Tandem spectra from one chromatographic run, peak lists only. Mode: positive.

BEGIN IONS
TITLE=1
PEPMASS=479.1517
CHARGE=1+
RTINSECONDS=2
97.011 100
215.969 2
215.993 1
479.152 7
END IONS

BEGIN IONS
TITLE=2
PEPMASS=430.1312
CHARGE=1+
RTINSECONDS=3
97.011 100
216.602 2
430.132 6
END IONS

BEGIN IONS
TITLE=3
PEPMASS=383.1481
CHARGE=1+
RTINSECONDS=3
81.070 1
210.090 1
343.136 28
360.030 1
363.142 14
363.194 1
383.148 100
END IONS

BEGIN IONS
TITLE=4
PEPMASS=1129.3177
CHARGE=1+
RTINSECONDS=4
91.058 42
149.045 26
167.056 58
221.085 26
225.043 55
239.095 88
240.096 19
285.009 37
299.062 100
300.063 26
355.070 67
356.071 30
359.029 83
360.030 34
415.034 15
418.994 14
429.089 22
430.089 17
END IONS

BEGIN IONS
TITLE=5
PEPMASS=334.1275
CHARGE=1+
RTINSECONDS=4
274.109 4
294.115 100
314.121 76
334.128 35
END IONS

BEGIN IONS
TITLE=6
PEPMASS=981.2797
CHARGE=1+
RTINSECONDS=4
73.048 46
91.058 50
149.045 29
167.056 51
221.084 18
225.043 51
239.095 68
240.096 20
281.051 16
285.010 18
299.062 100
300.063 42
355.070 41
356.071 27
359.029 75
360.029 32
415.038 19
429.089 15
END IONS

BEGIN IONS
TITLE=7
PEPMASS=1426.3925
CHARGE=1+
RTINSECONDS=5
149.045 31
167.056 60
221.085 24
225.043 66
226.044 15
239.095 95
240.097 20
285.010 31
299.062 100
300.063 28
301.061 13
355.070 60
356.070 21
357.068 15
359.029 75
360.028 23
415.038 14
429.089 17
END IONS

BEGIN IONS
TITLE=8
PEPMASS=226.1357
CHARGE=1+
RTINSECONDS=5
151.089 1
208.124 1
226.136 100
END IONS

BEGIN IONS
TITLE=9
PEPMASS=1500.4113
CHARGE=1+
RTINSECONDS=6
149.045 31
167.056 60
221.086 29
225.043 71
239.095 94
240.096 21
285.009 34
299.062 100
300.062 31
301.061 14
344.978 15
355.071 58
356.069 17
359.029 57
360.029 23
361.027 14
415.036 12
709.749 13
END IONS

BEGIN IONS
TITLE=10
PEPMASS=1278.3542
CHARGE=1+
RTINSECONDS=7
91.058 19
149.045 24
167.056 70
221.085 25
225.043 58
239.095 90
240.096 19
285.009 32
299.062 100
300.063 31
301.060 16
355.071 62
356.071 30
357.069 17
359.029 66
360.030 26
415.036 16
710.966 16
END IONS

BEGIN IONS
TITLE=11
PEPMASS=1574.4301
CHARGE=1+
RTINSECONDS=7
149.045 35
167.056 51
221.085 32
225.043 72
226.043 14
239.095 100
240.097 16
285.010 34
299.062 95
300.062 27
301.061 14
355.069 53
356.070 20
359.029 64
360.029 17
361.027 13
415.038 14
429.090 12
END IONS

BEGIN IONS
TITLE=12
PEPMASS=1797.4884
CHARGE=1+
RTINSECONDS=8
149.045 29
167.056 53
215.493 18
215.519 43
221.085 33
225.043 81
239.095 99
240.095 27
241.093 14
285.010 30
299.062 100
300.063 27
301.060 15
344.977 17
355.071 51
356.071 22
359.029 54
360.030 25
END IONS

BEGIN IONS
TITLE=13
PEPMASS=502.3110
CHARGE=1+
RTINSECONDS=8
73.047 1
91.058 1
149.045 1
167.056 3
239.096 1
281.052 1
299.063 4
344.976 1
415.040 1
421.837 1
439.843 2
440.845 1
477.820 1
487.291 1
495.834 1
496.836 2
502.311 100
END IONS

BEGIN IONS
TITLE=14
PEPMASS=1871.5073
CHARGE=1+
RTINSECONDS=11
149.045 29
167.056 50
217.458 35
221.085 25
225.043 83
226.044 12
239.095 99
240.097 23
241.094 10
281.053 14
285.010 29
299.062 100
300.064 28
344.977 19
355.069 39
356.072 17
359.030 57
360.030 20
END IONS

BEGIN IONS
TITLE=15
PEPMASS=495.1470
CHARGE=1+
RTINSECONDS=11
89.060 3
97.011 100
99.007 5
202.037 2
327.084 2
336.804 2
383.143 3
439.203 2
477.136 6
495.141 4
END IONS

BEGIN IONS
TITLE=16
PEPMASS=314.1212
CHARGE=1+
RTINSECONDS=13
147.060 1
161.070 2
169.076 2
207.129 1
217.173 4
248.878 1
268.262 1
274.109 10
294.115 100
314.121 14
END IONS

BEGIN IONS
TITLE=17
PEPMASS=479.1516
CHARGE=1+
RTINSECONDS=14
97.011 100
215.969 2
215.993 1
479.152 7
END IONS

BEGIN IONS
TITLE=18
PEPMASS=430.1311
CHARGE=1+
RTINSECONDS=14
97.011 100
430.132 6
END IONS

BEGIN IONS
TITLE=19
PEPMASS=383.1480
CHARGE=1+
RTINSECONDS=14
81.070 1
210.090 1
323.130 1
343.136 29
360.030 1
363.142 14
383.148 100
END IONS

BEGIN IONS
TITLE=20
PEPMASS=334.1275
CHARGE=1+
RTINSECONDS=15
274.109 4
294.115 100
314.121 77
334.128 38
END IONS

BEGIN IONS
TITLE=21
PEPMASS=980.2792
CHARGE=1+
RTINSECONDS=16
73.048 36
91.058 40
149.045 21
167.056 46
221.085 18
225.043 34
239.095 58
281.052 14
285.010 26
295.103 4
299.062 100
341.017 9
344.977 14
355.070 49
359.029 83
415.037 19
418.993 8
429.089 21
END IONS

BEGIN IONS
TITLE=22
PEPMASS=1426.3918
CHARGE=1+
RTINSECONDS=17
149.045 31
167.056 62
221.084 34
225.043 69
226.044 13
239.095 95
240.096 20
285.009 27
299.062 100
300.061 30
301.060 14
344.976 15
355.070 60
356.072 22
359.029 67
360.029 23
361.028 15
415.036 18
END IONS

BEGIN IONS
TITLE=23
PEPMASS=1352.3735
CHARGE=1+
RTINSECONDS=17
149.045 35
167.056 61
221.085 30
225.043 74
226.044 14
239.095 98
240.096 24
285.010 37
299.062 100
300.063 30
355.071 66
356.071 26
357.070 17
359.029 74
360.027 22
361.027 19
415.039 17
429.088 14
END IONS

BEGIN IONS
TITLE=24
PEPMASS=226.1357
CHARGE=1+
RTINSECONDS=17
151.088 1
184.090 1
208.125 1
218.803 1
226.136 100
END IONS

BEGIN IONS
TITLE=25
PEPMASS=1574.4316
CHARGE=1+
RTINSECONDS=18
149.045 36
167.056 50
221.085 27
225.043 68
226.044 13
239.095 91
240.097 18
281.053 13
285.010 32
299.062 100
300.062 24
301.061 14
344.978 14
355.071 63
356.072 17
359.029 62
360.031 14
415.038 11
END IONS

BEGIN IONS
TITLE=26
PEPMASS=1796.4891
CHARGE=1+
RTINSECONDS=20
149.045 34
167.056 52
215.792 38
221.085 33
225.043 76
239.095 98
240.096 21
281.054 12
285.010 29
299.062 100
300.063 20
344.977 12
355.070 54
356.072 14
359.029 65
360.030 13
415.037 17
429.090 13
END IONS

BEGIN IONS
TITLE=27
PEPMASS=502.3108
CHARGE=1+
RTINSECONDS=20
91.058 1
149.045 1
167.056 2
239.095 1
281.053 1
299.062 3
344.977 1
415.036 1
421.836 1
439.845 2
440.840 1
487.286 1
495.834 1
496.836 1
502.311 100
END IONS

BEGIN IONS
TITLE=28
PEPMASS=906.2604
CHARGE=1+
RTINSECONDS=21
73.048 41
91.058 51
149.045 24
167.056 37
221.084 19
225.043 41
239.095 69
281.054 11
285.009 37
299.062 73
341.022 10
344.977 14
355.071 78
359.029 100
415.038 14
418.994 9
429.087 40
891.725 10
END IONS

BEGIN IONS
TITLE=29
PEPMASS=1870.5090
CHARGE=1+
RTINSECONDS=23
149.045 26
167.056 57
217.677 38
221.085 24
225.044 71
227.022 12
239.095 100
240.096 17
281.053 13
285.011 29
299.063 93
300.063 29
344.977 20
355.071 51
356.071 12
359.029 53
360.031 13
418.995 12
END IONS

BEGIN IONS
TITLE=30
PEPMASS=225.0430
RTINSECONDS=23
581.338 89
784.364 81
854.317 82
961.496 86
1024.810 86
1124.810 89
1791.475 86
1847.648 89
1848.600 81
2333.543 86
2619.376 99
2783.416 81
3500.256 88
3530.009 82
3823.323 79
4900.307 86
5021.461 100
5235.063 82
END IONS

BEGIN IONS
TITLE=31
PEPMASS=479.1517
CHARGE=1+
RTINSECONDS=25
97.011 100
215.976 2
479.153 7
END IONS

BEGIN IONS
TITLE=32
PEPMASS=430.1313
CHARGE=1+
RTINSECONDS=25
97.011 100
216.601 2
430.133 6
END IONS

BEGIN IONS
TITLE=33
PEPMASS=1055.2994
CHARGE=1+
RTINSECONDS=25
73.048 57
91.058 37
149.045 33
167.056 45
221.085 30
225.043 50
239.095 70
240.096 20
281.052 17
285.010 37
299.062 100
300.062 39
344.977 16
355.071 73
356.071 42
359.029 56
360.030 28
415.037 16
END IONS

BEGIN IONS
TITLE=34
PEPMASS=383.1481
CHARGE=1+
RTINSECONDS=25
81.071 1
210.091 1
343.136 27
360.030 1
363.142 14
383.148 100
END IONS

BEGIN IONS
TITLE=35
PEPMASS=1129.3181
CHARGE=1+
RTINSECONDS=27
91.058 44
149.045 33
167.056 62
221.085 29
225.043 60
239.095 98
240.096 21
281.051 12
285.010 34
299.062 100
300.063 33
344.976 16
355.070 78
356.072 34
359.029 88
360.030 42
415.037 16
429.089 23
END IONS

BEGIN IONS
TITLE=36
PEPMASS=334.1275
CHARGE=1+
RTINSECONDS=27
274.109 4
294.115 100
314.121 71
334.128 35
END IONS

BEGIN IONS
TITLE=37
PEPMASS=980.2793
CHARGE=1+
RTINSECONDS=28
73.048 38
91.058 41
149.045 24
167.056 50
221.085 15
225.043 41
239.095 66
281.052 12
285.010 23
299.062 100
341.018 8
344.977 17
355.070 49
359.029 84
415.037 21
418.995 10
429.089 18
708.698 6
END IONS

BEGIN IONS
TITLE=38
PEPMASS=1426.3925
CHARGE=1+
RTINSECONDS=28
149.045 32
167.056 61
221.086 33
225.043 64
226.043 12
239.095 97
240.097 18
285.011 30
299.063 100
300.063 27
301.060 13
344.978 11
355.071 54
356.072 16
359.029 70
360.030 23
361.027 12
429.089 13
END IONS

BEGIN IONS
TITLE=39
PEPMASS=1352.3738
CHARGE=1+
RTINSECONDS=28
149.045 26
167.056 57
221.085 27
225.043 64
239.095 97
240.096 21
285.010 27
299.062 100
300.064 26
301.059 18
355.070 62
356.072 20
357.071 16
359.029 63
360.029 23
361.027 15
415.036 15
429.090 16
END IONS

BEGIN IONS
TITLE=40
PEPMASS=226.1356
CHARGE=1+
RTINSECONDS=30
151.089 1
208.125 1
226.136 100
END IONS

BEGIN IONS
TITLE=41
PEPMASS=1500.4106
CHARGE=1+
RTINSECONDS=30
149.045 34
167.056 59
221.085 29
225.044 71
239.095 100
240.097 18
281.053 12
285.010 32
299.062 97
300.063 24
344.977 18
355.071 57
356.069 23
359.028 67
360.029 23
361.027 12
415.036 15
429.092 13
END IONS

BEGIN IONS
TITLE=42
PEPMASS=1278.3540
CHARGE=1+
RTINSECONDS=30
149.045 33
167.056 65
221.085 26
225.043 58
239.095 84
240.095 26
285.010 28
299.063 100
300.063 34
301.060 17
344.977 16
355.070 59
356.072 21
357.069 15
359.028 52
360.030 23
361.027 22
712.414 15
END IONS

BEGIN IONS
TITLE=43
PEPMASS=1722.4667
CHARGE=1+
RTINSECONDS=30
149.045 28
167.056 47
221.085 32
225.043 80
226.044 16
239.095 100
240.095 15
281.052 12
285.010 26
299.062 97
300.063 23
344.976 17
355.070 54
356.069 13
359.029 62
360.029 15
415.036 11
429.089 11
END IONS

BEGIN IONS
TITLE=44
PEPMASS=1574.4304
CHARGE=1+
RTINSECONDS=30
149.045 28
167.056 58
221.084 30
225.043 73
226.043 13
239.095 100
240.096 18
285.009 29
299.062 100
300.062 28
301.061 16
355.070 59
356.071 18
359.029 59
360.030 21
415.039 14
429.089 13
711.051 15
END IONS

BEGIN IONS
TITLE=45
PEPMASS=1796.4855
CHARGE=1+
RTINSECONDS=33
149.045 34
167.056 46
215.505 50
221.085 30
225.043 71
226.043 11
239.095 94
240.096 14
281.051 14
285.010 26
299.062 100
300.063 22
355.070 51
356.070 14
359.029 52
360.030 13
415.037 11
429.088 13
END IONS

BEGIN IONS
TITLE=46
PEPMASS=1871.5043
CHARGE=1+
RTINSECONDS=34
149.045 26
167.055 51
216.681 47
221.085 33
225.043 71
239.095 100
240.097 18
281.053 14
285.010 21
299.062 84
300.063 25
301.061 11
344.976 12
355.071 47
356.072 18
359.029 43
360.029 20
415.038 11
END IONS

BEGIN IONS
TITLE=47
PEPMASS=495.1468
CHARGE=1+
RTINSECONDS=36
57.071 1
71.086 1
85.102 2
89.060 3
89.862 2
97.011 100
99.007 4
107.098 1
217.190 10
318.793 3
327.079 2
336.803 2
363.788 2
381.800 2
383.143 2
439.204 4
477.137 5
495.141 3
END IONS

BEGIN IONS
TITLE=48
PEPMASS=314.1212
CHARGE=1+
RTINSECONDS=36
147.061 2
161.069 2
217.173 6
223.092 1
268.264 1
274.108 11
294.115 100
295.121 1
314.121 13
END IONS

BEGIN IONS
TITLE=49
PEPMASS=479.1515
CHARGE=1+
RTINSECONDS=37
97.011 100
215.972 2
479.152 7
END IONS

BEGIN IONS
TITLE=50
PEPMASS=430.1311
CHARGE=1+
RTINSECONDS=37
97.011 100
430.132 6
END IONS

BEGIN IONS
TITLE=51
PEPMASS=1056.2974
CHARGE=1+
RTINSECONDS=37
73.047 66
91.058 42
149.045 34
167.056 52
221.085 26
225.043 45
239.095 74
240.096 20
285.010 35
299.062 100
300.063 34
301.059 26
355.070 82
356.071 27
357.068 33
359.029 54
360.029 22
361.027 27
END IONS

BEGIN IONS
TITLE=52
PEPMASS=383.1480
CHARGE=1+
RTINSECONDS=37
81.070 1
210.090 1
343.136 28
360.030 1
363.142 14
383.148 100
END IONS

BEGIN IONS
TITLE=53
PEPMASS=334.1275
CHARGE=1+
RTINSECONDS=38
274.110 3
294.115 100
314.121 74
334.128 37
END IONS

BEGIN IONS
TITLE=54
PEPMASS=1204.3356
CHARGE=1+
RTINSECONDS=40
91.058 37
149.045 31
167.056 56
221.085 26
225.043 55
239.095 74
240.096 16
285.010 33
299.062 100
300.063 30
301.061 19
344.975 15
355.071 56
356.071 23
357.069 17
359.029 76
360.030 28
361.026 22
END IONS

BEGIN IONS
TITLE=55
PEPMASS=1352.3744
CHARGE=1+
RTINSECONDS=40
149.045 34
167.056 60
221.084 29
225.043 70
239.095 100
240.097 20
281.054 15
285.010 33
299.062 90
300.062 26
301.062 16
344.979 16
355.070 57
356.071 22
357.070 15
359.028 74
360.029 25
361.028 16
END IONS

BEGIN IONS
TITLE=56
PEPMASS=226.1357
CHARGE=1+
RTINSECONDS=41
151.089 1
184.089 1
208.125 1
226.136 100
END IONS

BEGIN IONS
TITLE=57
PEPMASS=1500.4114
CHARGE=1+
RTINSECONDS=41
149.045 28
167.056 53
221.084 21
225.043 67
239.096 87
240.095 18
285.010 28
299.062 100
300.063 23
301.061 11
344.976 14
355.069 48
356.072 17
357.065 11
359.029 63
360.029 21
361.027 11
415.036 12
END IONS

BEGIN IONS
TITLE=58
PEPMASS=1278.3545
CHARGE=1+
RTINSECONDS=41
91.058 16
149.045 28
167.056 56
221.085 22
225.044 52
226.044 14
239.096 77
240.096 16
285.010 26
299.062 100
300.062 24
301.059 17
355.071 54
356.070 21
357.067 15
359.029 55
360.030 22
710.873 14
END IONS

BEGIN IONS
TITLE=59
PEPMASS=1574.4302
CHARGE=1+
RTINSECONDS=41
149.045 33
167.056 52
221.085 38
225.043 85
226.043 13
239.096 100
240.097 18
281.052 13
285.010 34
299.062 96
300.062 29
344.977 12
355.071 51
356.071 26
359.029 63
360.029 20
415.036 12
429.090 15
END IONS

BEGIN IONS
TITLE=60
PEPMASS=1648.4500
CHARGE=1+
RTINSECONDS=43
149.046 25
167.056 55
217.725 27
221.085 27
225.043 71
239.096 100
240.097 18
285.010 27
299.062 87
300.062 22
301.060 12
344.977 11
355.070 48
356.071 13
359.029 56
360.031 15
415.039 12
429.088 12
END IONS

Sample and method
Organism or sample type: Danio rerio
Mass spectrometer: Thermo Q Exactive HF-X Orbitrap
Time: 4 weeks
Method: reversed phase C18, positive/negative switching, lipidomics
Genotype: tango2 mutant
Material: muscle
Sample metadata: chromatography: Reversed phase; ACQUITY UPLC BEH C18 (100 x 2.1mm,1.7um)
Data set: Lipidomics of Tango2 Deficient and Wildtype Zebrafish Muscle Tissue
